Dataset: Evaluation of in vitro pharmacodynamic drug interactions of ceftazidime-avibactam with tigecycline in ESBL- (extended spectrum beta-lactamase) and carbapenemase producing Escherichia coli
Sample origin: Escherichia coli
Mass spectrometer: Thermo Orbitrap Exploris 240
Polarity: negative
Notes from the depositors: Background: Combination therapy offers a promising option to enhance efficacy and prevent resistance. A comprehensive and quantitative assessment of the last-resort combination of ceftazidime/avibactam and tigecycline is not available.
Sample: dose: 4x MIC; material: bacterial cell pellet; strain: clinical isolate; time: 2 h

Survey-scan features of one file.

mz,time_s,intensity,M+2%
212.094,24,1.9e5,-
237.090,24,1.6e5,-
223.074,24,8.9e4,-
174.068,24,8.0e4,-
187.074,24,7.6e4,-
119.036,24,7.5e4,-
117.021,25,7.7e4,-
61.988,26,2.5e6,-
61.018,26,1.9e6,-
171.832,28,2.1e5,-
121.030,29,8.5e4,-
124.052,30,5.8e5,-
83.025,33,2.4e6,-
61.018,33,2.0e6,-
91.030,33,1.2e6,-
131.037,33,4.2e5,-
116.026,33,2.1e5,-
96.057,33,1.9e5,-
108.020,33,1.6e5,-
158.047,33,1.0e5,-
142.041,33,8.5e4,-
89.015,33,7.5e4,-
119.036,33,7.3e4,-
155.037,33,8.8e4,-
264.101,33,8.2e4,-
66.010,35,3.2e5,-
117.021,35,7.0e4,-
171.832,39,2.4e5,-
61.018,39,2.1e6,-
485.069,39,5.0e5,-
641.091,39,3.0e5,-
609.558,40,1.6e6,47
489.278,40,9.5e5,-
626.547,40,9.3e5,-
412.250,40,5.5e5,-
189.078,40,4.6e5,-
625.505,40,4.2e5,-
569.473,40,4.1e5,-
637.552,40,3.8e5,-
697.557,40,3.6e5,-
639.521,40,3.3e5,-
567.511,41,2.2e6,49
571.497,41,2.1e6,-
661.439,41,1.8e6,-
581.527,41,1.6e6,-
338.307,41,1.4e6,-
513.489,41,1.3e6,-
726.559,41,1.2e6,-
171.068,41,1.2e6,-
555.536,41,1.1e6,-
599.530,41,1.1e6,-
186.079,41,1.1e6,-
485.458,41,1.0e6,-
157.052,41,9.4e5,-
598.517,41,9.1e5,-
444.370,41,8.8e5,-
667.546,41,8.4e5,-
513.453,41,7.7e5,-
597.582,41,7.5e5,-
527.505,41,7.4e5,-
529.485,41,7.3e5,-
600.532,41,7.0e5,-
519.311,41,6.9e5,-
525.489,41,6.6e5,-
535.307,41,6.6e5,-
461.364,41,6.4e5,-
198.079,41,6.4e5,-
213.090,41,6.3e5,-
172.063,41,6.3e5,-
585.510,41,6.1e5,-
370.334,41,6.1e5,-
529.448,41,5.9e5,-
173.083,41,5.8e5,-
601.525,41,5.7e5,-
578.527,41,5.4e5,-
553.521,41,4.9e5,-
427.380,41,4.9e5,-
225.090,41,4.4e5,-
511.474,41,4.2e5,-
469.463,41,4.2e5,-
571.531,41,4.2e5,-
497.422,41,4.1e5,-
611.599,41,3.8e5,-
539.480,41,3.8e5,-
459.327,41,3.5e5,-
599.490,41,3.3e5,-
511.510,41,3.2e5,-
549.562,41,2.5e6,-
533.531,41,2.4e6,25
393.375,41,2.2e6,-
351.234,41,2.1e6,-
575.577,41,1.9e6,-
437.437,41,1.8e6,-
435.421,41,1.7e6,-
443.375,41,1.7e6,-
471.442,41,1.6e6,-
485.422,41,1.6e6,-
401.364,41,1.4e6,-
591.609,41,1.4e6,-
352.323,41,1.4e6,-
